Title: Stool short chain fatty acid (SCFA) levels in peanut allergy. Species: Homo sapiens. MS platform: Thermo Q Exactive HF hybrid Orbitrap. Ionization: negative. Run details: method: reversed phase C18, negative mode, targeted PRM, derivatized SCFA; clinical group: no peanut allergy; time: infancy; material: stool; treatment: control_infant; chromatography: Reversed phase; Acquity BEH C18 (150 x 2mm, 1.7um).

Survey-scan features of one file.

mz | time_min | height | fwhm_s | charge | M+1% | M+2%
171.0189 | 4.91 | 6.6e3 | 2 | - | - | -
174.9143 | 4.92 | 1.7e4 | 5 | - | - | -
235.8614 | 4.92 | 1.1e4 | 8 | - | - | -
231.8706 | 4.92 | 8.5e3 | 10 | - | - | -
215.0666 | 4.92 | 7.7e3 | 4 | - | - | -
392.8460 | 4.92 | 7.6e3 | 3 | - | - | -
306.8769 | 4.92 | 1.0e4 | 24 | - | - | -
162.9071 | 4.92 | 8.8e3 | 21 | - | - | -
284.9060 | 4.92 | 8.7e3 | 15 | - | - | -
327.8591 | 4.92 | 7.0e3 | 5 | - | - | -
337.1150 | 4.93 | 1.6e4 | 4 | - | - | -
159.9807 | 4.93 | 8.0e3 | 5 | - | - | -
258.8916 | 4.93 | 7.4e3 | 3 | - | - | -
242.8740 | 4.93 | 7.6e3 | 3 | - | - | -
367.9060 | 4.93 | 7.5e3 | 7 | - | - | -
320.8705 | 4.93 | 7.3e3 | 4 | - | - | -
289.8899 | 4.93 | 6.4e3 | 2 | - | - | -
333.8770 | 4.94 | 8.9e3 | 17 | - | - | -
152.9242 | 4.94 | 8.0e3 | 4 | - | - | -
375.8430 | 4.95 | 7.9e3 | 2 | - | - | -
257.0485 | 4.95 | 8.9e3 | 42 | - | - | -
243.9171 | 4.95 | 8.1e3 | 2 | - | - | -
254.9052 | 4.96 | 8.4e3 | 1 | - | - | -
301.9340 | 4.96 | 6.7e3 | 11 | - | - | -
355.8546 | 4.96 | 9.0e3 | 18 | - | - | -
368.9188 | 4.96 | 7.2e3 | 9 | - | - | -
165.8932 | 4.96 | 7.2e3 | 4 | - | - | -
169.0495 | 4.97 | 1.1e4 | 67 | - | - | -
197.9222 | 4.97 | 9.1e3 | 13 | - | - | -
198.8844 | 4.97 | 9.0e3 | 3 | - | - | -
398.8861 | 4.97 | 8.1e3 | 6 | - | - | -
166.9601 | 4.97 | 6.6e3 | 3 | - | - | -
460.8565 | 4.97 | 7.4e3 | 16 | - | - | -
420.8595 | 4.97 | 7.3e3 | 3 | - | - | -
174.9963 | 4.97 | 1.8e4 | 7 | - | - | -
217.1074 | 4.98 | 9.7e3 | 11 | - | - | -
387.8754 | 4.98 | 8.3e3 | 11 | - | - | -
333.9147 | 4.98 | 8.9e3 | 5 | - | - | -
184.8944 | 4.98 | 8.3e3 | 3 | - | - | -
236.9357 | 4.98 | 7.7e3 | 3 | - | - | -
255.9504 | 4.98 | 7.3e3 | 2 | - | - | -
271.9068 | 4.98 | 6.5e3 | 2 | - | - | -
214.1441 | 4.99 | 6.6e3 | 8 | - | - | -
365.8486 | 4.99 | 8.1e3 | 5 | - | - | -
234.9305 | 4.99 | 7.2e3 | 3 | - | - | -
152.9242 | 5.00 | 8.6e3 | 3 | - | - | -
231.0868 | 5.00 | 7.8e3 | 8 | - | - | -
159.9807 | 5.00 | 7.4e3 | 2 | - | - | -
177.8437 | 5.00 | 7.0e3 | 3 | - | - | -
258.8915 | 5.00 | 6.8e3 | 2 | - | - | -
208.9161 | 5.00 | 6.6e3 | 1 | - | - | -
180.9292 | 5.00 | 1.2e4 | 8 | - | - | -
171.0189 | 5.00 | 6.6e3 | 2 | - | - | -
312.8752 | 5.01 | 8.6e3 | 5 | - | - | -
236.9117 | 5.01 | 6.6e3 | 1 | - | - | -
213.0372 | 5.01 | 7.1e3 | 12 | - | - | -
243.0868 | 5.01 | 8.6e3 | 8 | - | - | -
161.8929 | 5.01 | 7.9e3 | 3 | - | - | -
254.9052 | 5.01 | 7.7e3 | 3 | - | - | -
196.9209 | 5.01 | 7.4e3 | 4 | - | - | -
313.8801 | 5.01 | 7.3e3 | 2 | - | - | -
289.8898 | 5.01 | 7.1e3 | 3 | - | - | -
168.9469 | 5.01 | 7.1e3 | 2 | - | - | -
426.8477 | 5.01 | 6.6e3 | 4 | - | - | -
175.0600 | 5.02 | 8.6e3 | 27 | - | - | -
269.9057 | 5.02 | 7.9e3 | 2 | - | - | -
295.1042 | 5.03 | 1.3e4 | 4 | - | - | -
152.8824 | 5.03 | 7.4e3 | 15 | - | - | -
215.0665 | 5.03 | 6.8e3 | 5 | - | - | -
165.8932 | 5.03 | 6.5e3 | 6 | - | - | -
174.9972 | 5.04 | 1.5e4 | 3 | - | - | -
168.9461 | 5.05 | 6.8e3 | 6 | - | - | -
184.8887 | 5.05 | 8.9e3 | 22 | - | - | -
159.0844 | 5.05 | 7.4e3 | 5 | - | - | -
231.8531 | 5.05 | 6.6e3 | 4 | - | - | -
174.9140 | 5.06 | 1.8e4 | 8 | - | - | -
357.0837 | 5.06 | 1.1e4 | 4 | - | - | -
235.8614 | 5.06 | 1.1e4 | 8 | - | - | -
258.8916 | 5.06 | 8.3e3 | 13 | - | - | -
201.9052 | 5.06 | 7.9e3 | 16 | - | - | -
178.8777 | 5.06 | 6.3e3 | 3 | - | - | -
269.9058 | 5.06 | 9.5e3 | 3 | - | - | -
259.9090 | 5.06 | 7.3e3 | 17 | - | - | -
282.9531 | 5.06 | 7.0e3 | 3 | - | - | -
340.8766 | 5.06 | 6.8e3 | 7 | - | - | -
299.8407 | 5.06 | 6.5e3 | 3 | - | - | -
375.8431 | 5.07 | 8.6e3 | 10 | - | - | -
165.9295 | 5.07 | 8.1e3 | 15 | - | - | -
184.8946 | 5.07 | 6.5e3 | 3 | - | - | -
252.8827 | 5.07 | 6.4e3 | 3 | - | - | -
168.9476 | 5.07 | 8.2e3 | 9 | - | - | -
317.9215 | 5.07 | 7.4e3 | 5 | - | - | -
177.9046 | 5.08 | 1.0e4 | 50 | - | - | -
384.8620 | 5.08 | 9.6e3 | 18 | - | - | -
210.9828 | 5.08 | 8.5e3 | 10 | - | - | -
158.8917 | 5.08 | 7.7e3 | 10 | - | - | -
187.9408 | 5.08 | 7.3e3 | 6 | - | - | -
405.8759 | 5.08 | 7.0e3 | 6 | - | - | -
350.9233 | 5.08 | 6.7e3 | 4 | - | - | -
166.9601 | 5.08 | 6.5e3 | 7 | - | - | -
427.1465 | 5.09 | 2.2e4 | 3 | - | - | -
237.9554 | 5.09 | 7.1e3 | 10 | - | - | -
242.8868 | 5.09 | 9.5e3 | 2 | - | - | -
187.8878 | 5.09 | 8.7e3 | 11 | - | - | -
271.9068 | 5.09 | 7.8e3 | 7 | - | - | -
242.8746 | 5.09 | 7.0e3 | 2 | - | - | -
240.8864 | 5.09 | 6.3e3 | 3 | - | - | -
220.9232 | 5.10 | 1.1e4 | 44 | - | - | -
433.8361 | 5.10 | 1.1e4 | 31 | - | - | -
423.8422 | 5.10 | 7.0e3 | 4 | - | - | -
198.9218 | 5.10 | 9.3e3 | 13 | - | - | -
164.8944 | 5.10 | 6.5e3 | 3 | - | - | -
152.9242 | 5.11 | 7.4e3 | 4 | - | - | -
322.1515 | 5.11 | 1.5e4 | 3 | - | - | -
180.9282 | 5.11 | 1.1e4 | 7 | - | - | -
400.9087 | 5.11 | 7.6e3 | 5 | - | - | -
247.8896 | 5.12 | 7.2e3 | 18 | - | - | -
246.9229 | 5.12 | 6.8e3 | 6 | - | - | -
333.9147 | 5.12 | 1.0e4 | 13 | - | - | -
196.9209 | 5.12 | 7.8e3 | 5 | - | - | -
159.9807 | 5.13 | 8.8e3 | 10 | - | - | -
424.9109 | 5.13 | 7.2e3 | 3 | - | - | -
341.9050 | 5.13 | 6.8e3 | 3 | - | - | -
174.9960 | 5.13 | 1.9e4 | 12 | - | - | -
235.9898 | 5.13 | 1.1e4 | 17 | - | - | -
464.8685 | 5.13 | 1.0e4 | 28 | - | - | -
243.0868 | 5.13 | 9.3e3 | 7 | - | - | -
320.8904 | 5.13 | 7.6e3 | 12 | - | - | -
313.8800 | 5.13 | 7.3e3 | 7 | - | - | -
165.0181 | 5.14 | 2.8e4 | 89 | - | - | -
181.0153 | 5.14 | 1.2e4 | 17 | - | - | -
342.9470 | 5.14 | 1.0e4 | 53 | - | - | -
352.1621 | 5.14 | 9.6e3 | 4 | - | - | -
312.8751 | 5.14 | 8.5e3 | 5 | - | - | -
191.9303 | 5.14 | 7.9e3 | 3 | - | - | -
462.8784 | 5.14 | 7.6e3 | 10 | - | - | -
460.8565 | 5.14 | 7.4e3 | 6 | - | - | -
199.8041 | 5.14 | 7.1e3 | 6 | - | - | -
274.9598 | 5.14 | 6.6e3 | 2 | - | - | -
175.1155 | 5.14 | 1.1e4 | 3 | - | - | -
180.9301 | 5.15 | 9.5e3 | 2 | - | - | -
159.1014 | 5.15 | 8.6e3 | 15 | - | - | -
240.8864 | 5.15 | 7.4e3 | 2 | - | - | -
352.9116 | 5.15 | 7.1e3 | 4 | - | - | -
319.8886 | 5.15 | 8.0e3 | 23 | - | - | -
221.8417 | 5.15 | 7.6e3 | 4 | - | - | -
203.0916 | 5.15 | 7.5e3 | 2 | - | - | -
312.9348 | 5.15 | 7.4e3 | 11 | - | - | -
452.8712 | 5.15 | 6.9e3 | 3 | - | - | -
198.8844 | 5.16 | 7.7e3 | 6 | - | - | -
174.9132 | 5.16 | 1.6e4 | 7 | - | - | -
235.8602 | 5.16 | 9.5e3 | 6 | - | - | -
270.0728 | 5.16 | 7.5e3 | 2 | - | - | -
209.0116 | 5.16 | 7.3e3 | 2 | - | - | -
164.8350 | 5.16 | 7.2e3 | 20 | - | - | -
214.1440 | 5.16 | 6.8e3 | 4 | - | - | -
475.9879 | 5.17 | 1.2e4 | 3 | - | - | -
397.9717 | 5.17 | 1.0e4 | 3 | - | - | -
362.9744 | 5.17 | 9.6e3 | 2 | - | - | -
210.9828 | 5.17 | 9.1e3 | 5 | - | - | -
317.9214 | 5.17 | 6.8e3 | 2 | - | - | -
384.8619 | 5.17 | 6.5e3 | 3 | - | - | -
393.0361 | 5.17 | 2.6e4 | 3 | - | - | -
323.0337 | 5.17 | 1.1e4 | 3 | - | - | -
314.9236 | 5.17 | 8.5e3 | 19 | - | - | -
387.9431 | 5.18 | 1.0e4 | 3 | - | - | -
250.9151 | 5.18 | 8.9e3 | 16 | - | - | -
217.9579 | 5.18 | 7.8e3 | 3 | - | - | -
377.0710 | 5.18 | 7.6e3 | 2 | - | - | -
200.0095 | 5.18 | 7.6e3 | 2 | - | - | -
220.8704 | 5.18 | 6.4e3 | 2 | - | - | -
301.0518 | 5.18 | 2.3e4 | 4 | - | - | -
461.0236 | 5.18 | 1.3e4 | 4 | - | - | -
361.9667 | 5.18 | 1.2e4 | 4 | - | - | -
360.9772 | 5.18 | 1.1e4 | 3 | - | - | -
373.9046 | 5.18 | 7.7e3 | 4 | - | - | -
264.0756 | 5.18 | 2.4e4 | 4 | - | - | -
389.0242 | 5.18 | 1.9e4 | 3 | - | - | -
408.0005 | 5.18 | 1.8e4 | 4 | - | - | -
361.0456 | 5.18 | 1.7e4 | 3 | - | - | -
348.0557 | 5.18 | 1.4e4 | 4 | - | - | -
383.0371 | 5.18 | 7.5e3 | 2 | - | - | -
361.0550 | 5.19 | 2.1e4 | 4 | - | - | -
467.0402 | 5.19 | 1.3e4 | 4 | - | - | -
284.9060 | 5.19 | 7.1e3 | 15 | - | - | -
282.9531 | 5.19 | 6.7e3 | 3 | - | - | -
359.9688 | 5.19 | 1.6e4 | 4 | - | - | -
438.8734 | 5.19 | 1.4e4 | 18 | - | - | -
306.8582 | 5.19 | 8.6e3 | 18 | - | - | -
420.2726 | 5.19 | 8.5e3 | 2 | - | - | -
333.8769 | 5.19 | 7.4e3 | 4 | - | - | -
187.9408 | 5.19 | 7.3e3 | 3 | - | - | -
242.8741 | 5.19 | 7.3e3 | 5 | - | - | -
462.8784 | 5.19 | 6.4e3 | 2 | - | - | -
213.0372 | 5.19 | 6.4e3 | 2 | - | - | -
387.8755 | 5.20 | 7.8e3 | 9 | - | - | -
322.8924 | 5.20 | 6.4e3 | 2 | - | - | -
168.9191 | 5.20 | 9.8e3 | 40 | - | - | -
181.9309 | 5.20 | 9.6e3 | 28 | - | - | -
375.8431 | 5.20 | 7.5e3 | 6 | - | - | -
405.8759 | 5.21 | 8.7e3 | 5 | - | - | -
200.9971 | 5.21 | 7.1e3 | 4 | - | - | -
255.9504 | 5.21 | 7.7e3 | 2 | - | - | -
299.8502 | 5.22 | 8.4e3 | 11 | - | - | -
237.9555 | 5.23 | 7.9e3 | 7 | - | - | -
251.0780 | 5.23 | 1.8e4 | 4 | - | - | -
242.8868 | 5.23 | 8.4e3 | 6 | - | - | -
203.0916 | 5.23 | 7.4e3 | 12 | - | - | -
460.8564 | 5.23 | 7.3e3 | 5 | - | - | -
218.9695 | 5.24 | 9.0e3 | 35 | - | - | -
159.9807 | 5.24 | 8.1e3 | 7 | - | - | -
184.8887 | 5.24 | 6.9e3 | 3 | - | - | -
327.8590 | 5.24 | 6.6e3 | 3 | - | - | -
355.8546 | 5.24 | 1.0e4 | 6 | - | - | -
301.0747 | 5.24 | 6.5e3 | 6 | - | - | -
180.9292 | 5.25 | 1.3e4 | 8 | - | - | -
231.0868 | 5.25 | 8.6e3 | 18 | - | - | -
204.9658 | 5.25 | 8.0e3 | 15 | - | - | -
377.8570 | 5.25 | 7.9e3 | 3 | - | - | -
332.9157 | 5.25 | 6.5e3 | 7 | - | - | -
452.8714 | 5.25 | 6.4e3 | 3 | - | - | -
342.8243 | 5.25 | 9.0e3 | 6 | - | - | -
165.8932 | 5.25 | 9.0e3 | 16 | - | - | -
384.8620 | 5.25 | 7.7e3 | 15 | - | - | -
199.0966 | 5.25 | 6.8e3 | 3 | - | - | -
340.8766 | 5.26 | 8.2e3 | 9 | - | - | -
152.9242 | 5.26 | 6.8e3 | 5 | - | - | -
387.8755 | 5.26 | 8.0e3 | 8 | - | - | -
239.8960 | 5.26 | 7.9e3 | 8 | - | - | -
250.9151 | 5.27 | 9.2e3 | 9 | - | - | -
161.0444 | 5.27 | 8.4e3 | 4 | - | - | -
173.0445 | 5.27 | 7.3e3 | 15 | - | - | -
366.9301 | 5.27 | 7.6e3 | 4 | - | - | -
296.0883 | 5.27 | 7.5e3 | 4 | - | - | -
359.8521 | 5.27 | 6.9e3 | 5 | - | - | -
239.9345 | 5.27 | 8.8e3 | 23 | - | - | -
172.8292 | 5.27 | 6.4e3 | 7 | - | - | -
226.8997 | 5.28 | 8.3e3 | 4 | - | - | -
423.8424 | 5.28 | 8.1e3 | 3 | - | - | -
426.8476 | 5.28 | 7.3e3 | 3 | - | - | -
368.9188 | 5.28 | 6.8e3 | 3 | - | - | -
282.0727 | 5.29 | 9.5e3 | 2 | - | - | -
400.9089 | 5.29 | 9.4e3 | 17 | - | - | -
242.8746 | 5.29 | 8.1e3 | 4 | - | - | -
417.9245 | 5.29 | 8.0e3 | 7 | - | - | -
213.0372 | 5.29 | 7.9e3 | 10 | - | - | -
200.0095 | 5.29 | 7.5e3 | 3 | - | - | -
273.1340 | 5.29 | 6.6e3 | 5 | - | - | -
181.0706 | 5.29 | 6.5e3 | 3 | - | - | -
294.1093 | 5.30 | 8.8e3 | 3 | - | - | -
267.9233 | 5.30 | 8.1e3 | 19 | - | - | -
366.8744 | 5.30 | 8.0e3 | 6 | - | - | -
319.8887 | 5.30 | 8.0e3 | 7 | - | - | -
209.0117 | 5.30 | 6.8e3 | 4 | - | - | -
220.8703 | 5.30 | 6.5e3 | 4 | - | - | -
356.1095 | 5.30 | 1.2e4 | 3 | - | - | -
469.9123 | 5.30 | 7.3e3 | 5 | - | - | -
460.8566 | 5.31 | 7.1e3 | 2 | - | - | -
282.9530 | 5.31 | 6.9e3 | 4 | - | - | -
183.9135 | 5.31 | 1.0e4 | 18 | - | - | -
323.9000 | 5.31 | 8.8e3 | 12 | - | - | -
216.9087 | 5.31 | 8.0e3 | 11 | - | - | -
173.0445 | 5.31 | 6.8e3 | 2 | - | - | -
240.8864 | 5.31 | 6.7e3 | 8 | - | - | -
198.8845 | 5.31 | 7.0e3 | 2 | - | - | -
333.8770 | 5.32 | 6.6e3 | 4 | - | - | -
355.8545 | 5.32 | 9.3e3 | 2 | - | - | -
210.9828 | 5.32 | 8.2e3 | 12 | - | - | -
309.8560 | 5.32 | 6.4e3 | 3 | - | - | -
254.9052 | 5.33 | 1.1e4 | 39 | - | - | -
217.1074 | 5.33 | 9.1e3 | 13 | - | - | -
452.8712 | 5.33 | 7.2e3 | 4 | - | - | -
306.8769 | 5.33 | 1.0e4 | 16 | - | - | -
313.8801 | 5.33 | 8.6e3 | 4 | - | - | -
348.1673 | 5.34 | 2.3e4 | 4 | - | - | -
227.0918 | 5.34 | 8.1e3 | 30 | - | - | -
200.0095 | 5.34 | 6.5e3 | 3 | - | - | -
168.9476 | 5.34 | 8.1e3 | 5 | - | - | -
200.9972 | 5.34 | 6.7e3 | 2 | - | - | -
235.8609 | 5.35 | 1.0e4 | 15 | - | - | -
162.9071 | 5.35 | 8.0e3 | 8 | - | - | -
246.9229 | 5.35 | 7.2e3 | 3 | - | - | -
174.9137 | 5.35 | 1.9e4 | 13 | - | - | -
369.8604 | 5.35 | 7.1e3 | 2 | - | - | -
189.0758 | 5.36 | 9.0e3 | 48 | - | - | -
187.9104 | 5.36 | 7.8e3 | 13 | - | - | -
324.8582 | 5.36 | 7.5e3 | 8 | - | - | -
273.9230 | 5.36 | 7.0e3 | 2 | - | - | -
424.9111 | 5.36 | 9.5e3 | 10 | - | - | -
215.0666 | 5.36 | 8.0e3 | 5 | - | - | -
423.8424 | 5.36 | 6.4e3 | 2 | - | - | -
304.0893 | 5.36 | 1.6e4 | 3 | - | - | -
274.9598 | 5.36 | 8.1e3 | 4 | - | - | -
259.9090 | 5.36 | 7.0e3 | 8 | - | - | -
238.0827 | 5.37 | 1.5e4 | 3 | - | - | -
209.0117 | 5.37 | 9.8e3 | 7 | - | - | -
318.8745 | 5.37 | 9.2e3 | 7 | - | - | -
196.8841 | 5.37 | 7.5e3 | 11 | - | - | -
172.8292 | 5.37 | 7.0e3 | 1 | - | - | -
301.0704 | 5.38 | 1.5e4 | 3 | - | - | -
180.9288 | 5.38 | 1.0e4 | 11 | - | - | -
226.9000 | 5.39 | 6.8e3 | 2 | - | - | -
268.0935 | 5.39 | 2.2e4 | 4 | - | - | -
312.9349 | 5.39 | 8.5e3 | 15 | - | - | -
237.9555 | 5.39 | 8.2e3 | 6 | - | - | -
433.8361 | 5.39 | 8.1e3 | 5 | - | - | -
368.9188 | 5.39 | 7.3e3 | 4 | - | - | -
184.8887 | 5.39 | 6.4e3 | 1 | - | - | -
271.9067 | 5.40 | 9.1e3 | 2 | - | - | -
488.8280 | 5.40 | 7.9e3 | 7 | - | - | -
173.0445 | 5.40 | 7.1e3 | 3 | - | - | -
271.1184 | 5.40 | 7.1e3 | 4 | - | - | -
314.8732 | 5.40 | 6.4e3 | 2 | - | - | -
352.9117 | 5.40 | 8.3e3 | 3 | - | - | -
301.0748 | 5.41 | 7.8e3 | 2 | - | - | -
357.1050 | 5.41 | 2.0e4 | 2 | - | - | -
265.9101 | 5.41 | 8.5e3 | 5 | - | - | -
239.9344 | 5.41 | 8.1e3 | 5 | - | - | -
350.9232 | 5.41 | 7.5e3 | 17 | - | - | -
161.0444 | 5.41 | 6.4e3 | 6 | - | - | -
366.1777 | 5.42 | 1.9e4 | 2 | - | - | -
336.1674 | 5.42 | 1.4e4 | 2 | - | - | -
199.0016 | 5.42 | 8.7e3 | 17 | - | - | -
273.1340 | 5.42 | 8.4e3 | 5 | - | - | -
387.8758 | 5.42 | 7.7e3 | 3 | - | - | -
209.9182 | 5.42 | 7.6e3 | 6 | - | - | -
319.8887 | 5.42 | 7.1e3 | 5 | - | - | -
330.0859 | 5.42 | 1.2e4 | 3 | - | - | -
278.9294 | 5.42 | 8.7e3 | 4 | - | - | -
340.0781 | 5.42 | 8.2e3 | 2 | - | - | -
324.9421 | 5.42 | 8.1e3 | 3 | - | - | -
159.9807 | 5.42 | 7.6e3 | 5 | - | - | -
355.8548 | 5.42 | 6.7e3 | 3 | - | - | -
340.1145 | 5.43 | 1.7e4 | 4 | - | - | -
245.1025 | 5.44 | 1.3e4 | 30 | - | - | -
412.1624 | 5.44 | 9.4e3 | 3 | - | - | -
168.9475 | 5.44 | 7.0e3 | 3 | - | - | -
348.9321 | 5.45 | 2.1e4 | 5 | - | - | -
345.9013 | 5.45 | 1.0e4 | 11 | - | - | -
324.9530 | 5.45 | 1.0e4 | 5 | - | - | -
469.9124 | 5.45 | 9.3e3 | 8 | - | - | -
352.0105 | 5.46 | 1.7e4 | 3 | - | - | -
187.0602 | 5.46 | 1.5e4 | 6 | - | - | -
396.9345 | 5.46 | 1.5e4 | 5 | - | - | -
350.9289 | 5.46 | 1.4e4 | 4 | - | - | -
194.9361 | 5.46 | 8.5e3 | 5 | - | - | -
247.8897 | 5.46 | 7.6e3 | 4 | - | - | -
242.8747 | 5.46 | 7.5e3 | 7 | - | - | -
239.8958 | 5.46 | 6.7e3 | 3 | - | - | -
396.0187 | 5.47 | 2.2e4 | 4 | - | - | -
464.9775 | 5.47 | 1.3e4 | 4 | - | - | -
227.0530 | 5.47 | 1.2e4 | 71 | - | - | -
305.9915 | 5.47 | 1.2e4 | 4 | - | - | -
406.0349 | 5.47 | 1.1e4 | 3 | - | - | -
385.8794 | 5.47 | 1.1e4 | 58 | - | - | -
360.9581 | 5.47 | 1.0e4 | 4 | - | - | -
301.0746 | 5.47 | 8.8e3 | 3 | - | - | -
208.9161 | 5.47 | 8.8e3 | 6 | - | - | -
266.9941 | 5.47 | 8.8e3 | 15 | - | - | -
187.8878 | 5.47 | 8.6e3 | 17 | - | - | -
323.0377 | 5.47 | 8.5e3 | 3 | - | - | -
327.9878 | 5.47 | 8.4e3 | 2 | - | - | -
325.9610 | 5.47 | 8.3e3 | 4 | - | - | -
313.8800 | 5.47 | 7.7e3 | 6 | - | - | -
414.9951 | 5.47 | 3.0e4 | 3 | - | - | -
325.9924 | 5.47 | 2.4e4 | 4 | - | - | -
328.0314 | 5.47 | 2.4e4 | 4 | - | - | -
422.0126 | 5.47 | 2.3e4 | 4 | - | - | -
378.0055 | 5.47 | 2.1e4 | 4 | - | - | -
342.0030 | 5.47 | 1.6e4 | 3 | - | - | -
390.0318 | 5.47 | 1.6e4 | 3 | - | - | -
412.0041 | 5.47 | 1.6e4 | 2 | - | - | -
293.0518 | 5.47 | 1.4e4 | 3 | - | - | -
315.9635 | 5.47 | 1.4e4 | 4 | - | - | -
314.0372 | 5.47 | 1.3e4 | 2 | - | - | -
179.9967 | 5.47 | 1.3e4 | 4 | - | - | -
366.9941 | 5.47 | 1.3e4 | 1 | - | - | -
308.0287 | 5.47 | 1.3e4 | 3 | - | - | -
330.0284 | 5.47 | 1.2e4 | 2 | - | - | -
467.9745 | 5.47 | 1.2e4 | 2 | - | - | -
201.9052 | 5.47 | 1.0e4 | 10 | - | - | -
364.9949 | 5.47 | 9.9e3 | 2 | - | - | -
320.8905 | 5.47 | 8.7e3 | 8 | - | - | -
246.9229 | 5.47 | 8.0e3 | 6 | - | - | -
309.0449 | 5.48 | 2.5e4 | 3 | - | - | -
394.9375 | 5.48 | 2.4e4 | 5 | - | - | -
288.0599 | 5.48 | 1.8e4 | 4 | - | - | -
323.9921 | 5.48 | 1.8e4 | 4 | - | - | -
426.9483 | 5.48 | 1.8e4 | 3 | - | - | -
343.9962 | 5.48 | 1.7e4 | 4 | - | - | -
428.0294 | 5.48 | 1.6e4 | 2 | - | - | -
261.0410 | 5.48 | 1.3e4 | 3 | - | - | -
406.0476 | 5.48 | 1.3e4 | 4 | - | - | -
418.9722 | 5.48 | 1.1e4 | 2 | - | - | -
386.9059 | 5.48 | 1.1e4 | 4 | - | - | -
393.9797 | 5.48 | 8.9e3 | 2 | - | - | -
418.0008 | 5.48 | 8.4e3 | 3 | - | - | -
231.8626 | 5.48 | 8.1e3 | 8 | - | - | -
399.9873 | 5.48 | 2.4e4 | 4 | - | - | -
358.8605 | 5.48 | 1.5e4 | 30 | - | - | -
